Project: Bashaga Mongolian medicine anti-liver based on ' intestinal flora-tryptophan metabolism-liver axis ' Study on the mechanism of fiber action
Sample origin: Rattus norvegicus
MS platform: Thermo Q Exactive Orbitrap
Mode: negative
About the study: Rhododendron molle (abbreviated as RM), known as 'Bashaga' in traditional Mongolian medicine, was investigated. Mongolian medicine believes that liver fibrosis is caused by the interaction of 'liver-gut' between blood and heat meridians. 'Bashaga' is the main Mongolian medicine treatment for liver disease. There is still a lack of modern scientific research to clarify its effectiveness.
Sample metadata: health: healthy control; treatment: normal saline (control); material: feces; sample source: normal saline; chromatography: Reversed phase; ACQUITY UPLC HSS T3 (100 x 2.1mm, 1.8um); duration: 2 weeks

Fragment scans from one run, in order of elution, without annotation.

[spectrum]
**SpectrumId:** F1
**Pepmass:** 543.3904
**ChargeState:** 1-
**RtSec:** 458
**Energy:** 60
| m/z | интенсивность |
| --- | --- |
| 64.0661 | 686 |
| 200.8353 | 862 |
| 219.2054 | 999 |
| 387.3786 | 819 |

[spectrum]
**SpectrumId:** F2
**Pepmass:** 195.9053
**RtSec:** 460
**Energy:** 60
| m/z | интенсивность |
| --- | --- |
| 61.9869 | 220 |
| 103.9188 | 999 |
| 104.9190 | 25 |
| 160.8410 | 546 |

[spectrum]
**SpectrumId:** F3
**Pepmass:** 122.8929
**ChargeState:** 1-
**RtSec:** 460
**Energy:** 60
| m/z | интенсивность |
| --- | --- |
| 63.7291 | 258 |
| 64.7481 | 274 |
| 69.2705 | 340 |
| 89.9133 | 297 |
| 92.3411 | 999 |
| 93.3053 | 264 |
| 96.3793 | 318 |
| 102.9232 | 328 |
| 104.3916 | 272 |
| 115.3296 | 313 |

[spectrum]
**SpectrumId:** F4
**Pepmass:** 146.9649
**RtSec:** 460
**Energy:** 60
| m/z | интенсивность |
| --- | --- |
| 61.9869 | 999 |
| 87.9238 | 31 |

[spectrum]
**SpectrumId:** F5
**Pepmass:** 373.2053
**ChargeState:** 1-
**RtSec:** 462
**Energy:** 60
| m/z | интенсивность |
| --- | --- |
| 52.9357 | 22 |
| 77.0950 | 22 |
| 79.9559 | 999 |
| 97.9527 | 23 |
| 174.1455 | 25 |
| 261.2803 | 24 |

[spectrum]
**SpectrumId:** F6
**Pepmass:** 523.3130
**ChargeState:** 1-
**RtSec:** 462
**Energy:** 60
| m/z | интенсивность |
| --- | --- |
| 78.9575 | 999 |
| 79.9560 | 826 |
| 96.9587 | 746 |
| 146.8122 | 470 |
| 235.0680 | 443 |

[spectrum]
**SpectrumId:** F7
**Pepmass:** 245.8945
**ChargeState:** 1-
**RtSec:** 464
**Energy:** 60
| m/z | интенсивность |
| --- | --- |
| 61.9869 | 999 |
| 91.9196 | 37 |

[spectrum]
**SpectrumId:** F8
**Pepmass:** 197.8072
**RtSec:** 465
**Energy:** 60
| m/z | интенсивность |
| --- | --- |
| 61.9869 | 183 |
| 85.0533 | 20 |
| 160.8409 | 350 |
| 162.8381 | 999 |

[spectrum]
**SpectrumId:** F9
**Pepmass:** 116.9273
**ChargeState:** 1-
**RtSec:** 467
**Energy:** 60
| m/z | интенсивность |
| --- | --- |
| 99.9245 | 999 |
| 100.9246 | 101 |
| 116.9273 | 145 |

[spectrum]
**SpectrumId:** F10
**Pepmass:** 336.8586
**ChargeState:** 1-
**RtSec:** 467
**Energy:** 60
| m/z | интенсивность |
| --- | --- |
| 52.2557 | 725 |
| 52.7659 | 819 |
| 53.3934 | 601 |
| 53.6822 | 706 |
| 72.1533 | 781 |
| 87.9234 | 999 |
| 197.2047 | 847 |

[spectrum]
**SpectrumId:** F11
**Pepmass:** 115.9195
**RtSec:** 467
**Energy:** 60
| m/z | интенсивность |
| --- | --- |
| 99.9244 | 999 |
| 100.9246 | 33 |
| 115.9194 | 95 |

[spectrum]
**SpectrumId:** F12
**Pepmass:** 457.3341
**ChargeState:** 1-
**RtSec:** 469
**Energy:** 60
| m/z | интенсивность |
| --- | --- |
| 59.0676 | 558 |
| 160.8410 | 999 |
| 214.2162 | 677 |
| 357.7879 | 723 |
| 376.2230 | 687 |
| 452.2722 | 833 |

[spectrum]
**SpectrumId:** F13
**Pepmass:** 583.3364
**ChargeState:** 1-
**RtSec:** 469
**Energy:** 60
| m/z | интенсивность |
| --- | --- |
| 61.9869 | 999 |
| 195.8059 | 28 |
| 206.7726 | 33 |

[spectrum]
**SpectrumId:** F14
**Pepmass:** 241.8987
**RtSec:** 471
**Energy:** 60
| m/z | интенсивность |
| --- | --- |
| 54.9667 | 26 |
| 61.9868 | 276 |
| 83.9807 | 30 |
| 103.9188 | 999 |
| 118.9175 | 28 |
| 134.8936 | 54 |
| 183.7863 | 30 |

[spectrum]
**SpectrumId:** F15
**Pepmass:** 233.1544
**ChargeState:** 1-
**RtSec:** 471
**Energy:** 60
| m/z | интенсивность |
| --- | --- |
| 61.9871 | 141 |
| 87.9760 | 117 |
| 217.1227 | 164 |
| 233.1540 | 999 |

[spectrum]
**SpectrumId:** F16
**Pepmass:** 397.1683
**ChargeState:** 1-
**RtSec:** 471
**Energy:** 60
| m/z | интенсивность |
| --- | --- |
| 59.0013 | 125 |
| 71.9414 | 150 |
| 72.0752 | 154 |
| 99.9244 | 999 |
| 113.0477 | 185 |
| 116.9273 | 410 |
| 127.9671 | 156 |
| 257.0668 | 174 |
| 270.7133 | 177 |
| 323.0433 | 203 |

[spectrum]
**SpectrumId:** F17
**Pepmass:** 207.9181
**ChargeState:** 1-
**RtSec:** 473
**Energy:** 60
| m/z | интенсивность |
| --- | --- |
| 61.9869 | 999 |
| 125.8725 | 79 |
| 127.8694 | 135 |
| 162.8380 | 91 |

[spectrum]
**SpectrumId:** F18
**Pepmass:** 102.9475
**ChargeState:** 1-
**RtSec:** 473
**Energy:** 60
| m/z | интенсивность |
| --- | --- |
| 54.9319 | 166 |
| 84.9083 | 208 |
| 100.9245 | 999 |

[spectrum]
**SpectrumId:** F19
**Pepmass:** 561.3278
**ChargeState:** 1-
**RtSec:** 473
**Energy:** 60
| m/z | интенсивность |
| --- | --- |
| 54.1360 | 185 |
| 92.3427 | 999 |
| 108.4663 | 214 |
| 160.6247 | 222 |
| 178.7117 | 289 |
| 201.2676 | 213 |
| 280.7184 | 223 |
| 317.8206 | 252 |

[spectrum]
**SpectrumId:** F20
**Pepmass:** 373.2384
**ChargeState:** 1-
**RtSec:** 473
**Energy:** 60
| m/z | интенсивность |
| --- | --- |
| 73.9894 | 105 |
| 79.9559 | 999 |
| 121.0655 | 110 |
| 149.0598 | 160 |
| 199.0551 | 125 |

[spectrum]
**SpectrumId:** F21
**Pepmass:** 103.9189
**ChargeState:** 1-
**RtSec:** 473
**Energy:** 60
| m/z | интенсивность |
| --- | --- |
| 51.7787 | 426 |
| 60.6756 | 519 |
| 61.1179 | 430 |
| 63.2483 | 423 |
| 64.3739 | 538 |
| 67.5650 | 505 |
| 69.2175 | 429 |
| 77.1608 | 484 |
| 101.3902 | 473 |
| 103.9192 | 999 |

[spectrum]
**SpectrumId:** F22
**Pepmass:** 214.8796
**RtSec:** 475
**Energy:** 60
| m/z | интенсивность |
| --- | --- |
| 61.9870 | 782 |
| 89.0164 | 42 |
| 91.0441 | 44 |
| 99.9244 | 82 |
| 109.1463 | 45 |
| 122.8929 | 999 |
| 125.8718 | 103 |
| 126.8800 | 89 |
| 144.0078 | 614 |
| 210.9366 | 52 |

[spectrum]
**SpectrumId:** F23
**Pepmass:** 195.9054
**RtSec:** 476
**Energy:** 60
| m/z | интенсивность |
| --- | --- |
| 61.9867 | 61 |
| 103.9190 | 123 |
| 160.8411 | 999 |

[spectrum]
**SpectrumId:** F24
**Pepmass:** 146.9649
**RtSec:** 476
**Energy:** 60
| m/z | интенсивность |
| --- | --- |
| 61.9869 | 999 |
| 87.9240 | 27 |

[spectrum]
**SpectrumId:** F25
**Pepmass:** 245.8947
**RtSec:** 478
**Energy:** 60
| m/z | интенсивность |
| --- | --- |
| 61.9869 | 999 |
| 91.9194 | 31 |

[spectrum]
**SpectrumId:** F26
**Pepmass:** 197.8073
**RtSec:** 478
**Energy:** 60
| m/z | интенсивность |
| --- | --- |
| 61.9869 | 198 |
| 74.7136 | 23 |
| 76.5689 | 21 |
| 79.6395 | 21 |
| 97.5103 | 21 |
| 117.6695 | 22 |
| 160.8410 | 314 |
| 162.8381 | 999 |

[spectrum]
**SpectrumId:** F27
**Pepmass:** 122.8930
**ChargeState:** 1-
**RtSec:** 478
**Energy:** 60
| m/z | интенсивность |
| --- | --- |
| 57.4424 | 647 |
| 60.7332 | 736 |
| 61.9868 | 999 |
| 63.3019 | 689 |
| 68.6160 | 694 |

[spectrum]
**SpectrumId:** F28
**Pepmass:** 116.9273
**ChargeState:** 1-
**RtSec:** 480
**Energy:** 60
| m/z | интенсивность |
| --- | --- |
| 99.9245 | 999 |
| 100.9246 | 105 |
| 116.9273 | 135 |

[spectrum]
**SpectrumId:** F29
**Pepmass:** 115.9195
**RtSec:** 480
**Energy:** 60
| m/z | интенсивность |
| --- | --- |
| 99.9244 | 999 |
| 100.9246 | 27 |
| 115.9194 | 83 |

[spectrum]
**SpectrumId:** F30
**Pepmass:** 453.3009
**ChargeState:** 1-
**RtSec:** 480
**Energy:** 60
| m/z | интенсивность |
| --- | --- |
| 74.0928 | 771 |
| 105.5297 | 794 |
| 141.2989 | 779 |
| 367.3696 | 999 |

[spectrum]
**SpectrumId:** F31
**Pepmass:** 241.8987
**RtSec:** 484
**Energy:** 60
| m/z | интенсивность |
| --- | --- |
| 61.9870 | 222 |
| 103.9189 | 999 |
| 134.8934 | 23 |

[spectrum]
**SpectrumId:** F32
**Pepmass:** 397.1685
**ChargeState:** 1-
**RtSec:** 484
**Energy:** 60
| m/z | интенсивность |
| --- | --- |
| 56.9542 | 162 |
| 64.9362 | 148 |
| 99.9242 | 999 |
| 116.9275 | 429 |
| 227.2292 | 228 |
| 274.3129 | 177 |
| 347.1332 | 185 |

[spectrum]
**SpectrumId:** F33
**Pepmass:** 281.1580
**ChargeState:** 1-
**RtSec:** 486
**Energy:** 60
| m/z | интенсивность |
| --- | --- |
| 50.9917 | 765 |
| 55.0159 | 813 |
| 85.9261 | 999 |
| 92.0406 | 962 |
| 158.8764 | 907 |

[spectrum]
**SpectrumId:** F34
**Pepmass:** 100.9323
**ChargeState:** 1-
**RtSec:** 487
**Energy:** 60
| m/z | интенсивность |
| --- | --- |
| 99.9244 | 999 |
| 100.9245 | 88 |
| 100.9322 | 66 |
| 100.9591 | 38 |

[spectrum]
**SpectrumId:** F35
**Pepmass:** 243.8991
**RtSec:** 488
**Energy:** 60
| m/z | интенсивность |
| --- | --- |
| 61.9870 | 999 |
| 119.9227 | 22 |

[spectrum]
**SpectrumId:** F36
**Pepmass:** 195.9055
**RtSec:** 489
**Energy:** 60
| m/z | интенсивность |
| --- | --- |
| 61.9869 | 32 |
| 103.9187 | 187 |
| 160.8411 | 999 |

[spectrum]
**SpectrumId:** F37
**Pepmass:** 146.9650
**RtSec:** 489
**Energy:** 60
| m/z | интенсивность |
| --- | --- |
| 61.9869 | 999 |
| 87.9240 | 27 |

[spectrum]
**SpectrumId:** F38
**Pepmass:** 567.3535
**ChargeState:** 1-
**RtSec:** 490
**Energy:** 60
| m/z | интенсивность |
| --- | --- |
| 56.0089 | 77 |
| 93.1016 | 101 |
| 109.1357 | 114 |
| 125.8720 | 999 |
| 143.0349 | 108 |
| 157.8623 | 228 |
| 322.8759 | 104 |
| 344.8387 | 108 |
| 416.2993 | 119 |
| 521.0676 | 149 |

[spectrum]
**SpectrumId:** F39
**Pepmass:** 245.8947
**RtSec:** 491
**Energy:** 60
| m/z | интенсивность |
| --- | --- |
| 61.9870 | 999 |

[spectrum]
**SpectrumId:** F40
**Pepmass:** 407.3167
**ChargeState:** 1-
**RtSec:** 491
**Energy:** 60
| m/z | интенсивность |
| --- | --- |
| 59.9694 | 697 |
| 81.0331 | 999 |
| 107.1014 | 798 |
| 120.9416 | 686 |
| 168.8303 | 848 |
| 243.7705 | 909 |
| 268.9973 | 832 |
| 356.9852 | 867 |
| 397.1607 | 924 |

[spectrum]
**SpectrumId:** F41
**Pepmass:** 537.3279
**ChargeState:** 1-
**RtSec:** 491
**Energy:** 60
| m/z | интенсивность |
| --- | --- |
| 61.9868 | 230 |
| 72.0667 | 200 |
| 78.9576 | 999 |
| 79.9557 | 353 |
| 95.9507 | 231 |
| 101.1069 | 156 |
| 241.7279 | 197 |
| 324.9881 | 181 |

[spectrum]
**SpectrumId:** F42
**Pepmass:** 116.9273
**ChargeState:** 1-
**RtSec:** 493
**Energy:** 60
| m/z | интенсивность |
| --- | --- |
| 99.9244 | 999 |
| 100.9245 | 128 |
| 116.9271 | 137 |

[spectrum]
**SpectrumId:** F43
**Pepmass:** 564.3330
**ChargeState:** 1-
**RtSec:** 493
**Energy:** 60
| m/z | интенсивность |
| --- | --- |
| 78.9572 | 120 |
| 116.0492 | 999 |
| 144.0442 | 512 |
| 202.8475 | 116 |
| 337.6595 | 113 |
| 396.7112 | 124 |
| 554.9581 | 126 |

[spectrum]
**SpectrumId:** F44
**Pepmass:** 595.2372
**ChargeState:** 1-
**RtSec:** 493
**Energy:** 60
| m/z | интенсивность |
| --- | --- |
| 78.9575 | 999 |
| 79.0941 | 602 |
| 118.0892 | 618 |
| 178.8932 | 618 |
| 284.7578 | 678 |
| 319.8672 | 902 |
| 334.9868 | 667 |
| 430.1891 | 639 |
| 467.1041 | 720 |

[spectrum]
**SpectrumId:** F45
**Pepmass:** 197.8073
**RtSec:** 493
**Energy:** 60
| m/z | интенсивность |
| --- | --- |
| 61.9869 | 109 |
| 160.8411 | 356 |
| 162.8381 | 999 |

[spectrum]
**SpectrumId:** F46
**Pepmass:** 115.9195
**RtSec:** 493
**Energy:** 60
| m/z | интенсивность |
| --- | --- |
| 99.9244 | 999 |
| 100.9245 | 38 |
| 115.9194 | 108 |

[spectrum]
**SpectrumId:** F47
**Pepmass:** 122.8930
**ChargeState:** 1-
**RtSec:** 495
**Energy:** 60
| m/z | интенсивность |
| --- | --- |
| 65.7501 | 999 |
| 66.1616 | 837 |
| 86.0076 | 878 |
| 97.6710 | 973 |
| 112.6796 | 906 |

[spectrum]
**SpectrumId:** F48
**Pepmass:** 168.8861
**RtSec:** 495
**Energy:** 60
| m/z | интенсивность |
| --- | --- |
| 56.6210 | 632 |
| 61.9867 | 999 |
| 73.5290 | 643 |
| 78.8931 | 627 |
| 110.2558 | 640 |
| 136.2123 | 606 |
| 141.2087 | 677 |
| 164.6652 | 629 |

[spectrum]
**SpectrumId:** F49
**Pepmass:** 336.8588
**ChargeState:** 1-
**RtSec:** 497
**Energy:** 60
| m/z | интенсивность |
| --- | --- |
| 90.0697 | 818 |
| 154.0131 | 952 |
| 158.0065 | 837 |
| 195.2447 | 999 |

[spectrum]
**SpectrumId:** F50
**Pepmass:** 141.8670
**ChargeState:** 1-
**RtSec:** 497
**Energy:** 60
| m/z | интенсивность |
| --- | --- |
| 55.4854 | 900 |
| 85.9825 | 999 |

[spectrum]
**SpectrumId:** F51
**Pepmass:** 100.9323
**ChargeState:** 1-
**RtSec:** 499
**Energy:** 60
| m/z | интенсивность |
| --- | --- |
| 99.9244 | 999 |
| 100.9245 | 94 |
| 100.9323 | 70 |
| 100.9596 | 32 |

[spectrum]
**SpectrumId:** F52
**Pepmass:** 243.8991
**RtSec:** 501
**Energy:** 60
| m/z | интенсивность |
| --- | --- |
| 61.9869 | 999 |
| 89.9243 | 29 |

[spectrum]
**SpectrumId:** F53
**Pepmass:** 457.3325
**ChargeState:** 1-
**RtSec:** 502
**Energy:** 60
| m/z | интенсивность |
| --- | --- |
| 61.9871 | 661 |
| 79.9561 | 999 |
| 110.8816 | 783 |
| 175.9771 | 653 |
| 290.7876 | 737 |
| 306.9716 | 682 |
| 457.3284 | 851 |

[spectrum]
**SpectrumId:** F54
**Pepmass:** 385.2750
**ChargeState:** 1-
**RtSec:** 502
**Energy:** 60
| m/z | интенсивность |
| --- | --- |
| 61.3324 | 140 |
| 65.6406 | 154 |
| 70.2185 | 163 |
| 71.4991 | 176 |
| 92.3411 | 999 |
| 122.0359 | 286 |
| 135.0439 | 401 |
| 205.2883 | 178 |
| 347.1843 | 200 |

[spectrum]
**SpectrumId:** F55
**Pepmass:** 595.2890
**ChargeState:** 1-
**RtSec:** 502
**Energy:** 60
| m/z | интенсивность |
| --- | --- |
| 57.9005 | 46 |
| 75.1055 | 47 |
| 78.9575 | 999 |
| 85.0349 | 43 |
| 85.9714 | 46 |
| 256.8745 | 49 |
| 390.0659 | 65 |
| 476.0597 | 58 |

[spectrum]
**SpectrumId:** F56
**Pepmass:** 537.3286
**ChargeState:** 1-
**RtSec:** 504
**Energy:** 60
| m/z | интенсивность |
| --- | --- |
| 50.9777 | 368 |
| 54.9546 | 329 |
| 61.9867 | 501 |
| 71.0419 | 394 |
| 78.9357 | 380 |
| 78.9575 | 999 |
| 116.0937 | 376 |
| 120.0834 | 401 |
| 120.8601 | 451 |
| 334.1342 | 439 |

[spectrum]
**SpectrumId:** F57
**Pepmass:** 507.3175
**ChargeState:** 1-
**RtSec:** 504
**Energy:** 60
| m/z | интенсивность |
| --- | --- |
| 78.9576 | 822 |
| 79.9829 | 662 |
| 96.9588 | 999 |
| 127.0122 | 721 |
| 312.2134 | 908 |
| 314.0396 | 750 |

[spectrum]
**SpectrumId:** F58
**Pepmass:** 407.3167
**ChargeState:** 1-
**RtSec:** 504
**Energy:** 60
| m/z | интенсивность |
| --- | --- |
| 55.8822 | 661 |
| 56.1537 | 674 |
| 57.1686 | 753 |
| 78.3839 | 918 |
| 109.7885 | 894 |
| 119.3586 | 905 |
| 278.6788 | 999 |
| 290.9305 | 832 |

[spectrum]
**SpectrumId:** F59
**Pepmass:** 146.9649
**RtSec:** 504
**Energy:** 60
| m/z | интенсивность |
| --- | --- |
| 61.9869 | 999 |
| 87.9240 | 24 |

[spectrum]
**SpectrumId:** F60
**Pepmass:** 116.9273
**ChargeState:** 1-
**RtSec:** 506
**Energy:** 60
| m/z | интенсивность |
| --- | --- |
| 99.9244 | 999 |
| 100.9246 | 111 |
| 116.9272 | 131 |
